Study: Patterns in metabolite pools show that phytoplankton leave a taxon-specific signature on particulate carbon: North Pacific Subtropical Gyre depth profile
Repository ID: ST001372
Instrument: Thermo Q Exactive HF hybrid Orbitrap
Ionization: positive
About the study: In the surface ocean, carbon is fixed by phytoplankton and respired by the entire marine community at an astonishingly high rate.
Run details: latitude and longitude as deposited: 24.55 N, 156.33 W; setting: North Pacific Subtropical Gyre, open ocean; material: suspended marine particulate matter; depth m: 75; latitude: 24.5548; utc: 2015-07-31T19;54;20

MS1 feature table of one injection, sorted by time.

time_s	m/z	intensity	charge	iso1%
49	306.920	1.6e5	-	-
49	100.113	1.6e5	-	-
49	443.013	1.5e5	-	-
49	246.011	1.5e5	-	-
49	179.017	1.5e5	-	-
49	260.946	1.5e5	-	-
49	214.026	1.5e5	-	-
49	284.925	1.5e5	-	-
49	234.539	1.4e5	-	-
49	177.051	1.4e5	-	-
49	126.067	1.4e5	-	-
49	338.950	1.4e5	-	-
49	416.053	1.3e5	-	-
49	208.065	1.3e5	-	-
49	421.031	1.3e5	-	-
49	215.042	1.3e5	-	-
49	300.036	1.3e5	-	-
49	432.030	1.2e5	-	-
49	290.007	1.1e5	-	-
49	350.916	1.1e5	-	-
49	411.067	1.1e5	-	-
49	230.042	1.1e5	-	-
49	362.881	1.1e5	-	-
49	234.998	1.0e5	-	-
49	254.043	1.0e5	-	-
49	364.879	1.0e5	-	-
49	438.028	9.6e4	-	-
49	432.984	8.8e4	-	-
49	512.938	8.5e4	-	-
49	145.001	8.4e4	-	-
49	270.975	8.1e4	-	-
49	95.061	6.5e4	-	-
49	232.061	4.0e5	-	-
49	191.034	3.6e5	-	-
49	200.041	3.1e5	-	-
49	129.053	3.0e5	-	-
49	209.045	2.1e5	-	-
49	242.939	2.0e5	-	-
49	187.009	1.4e5	-	-
49	352.059	1.4e5	-	-
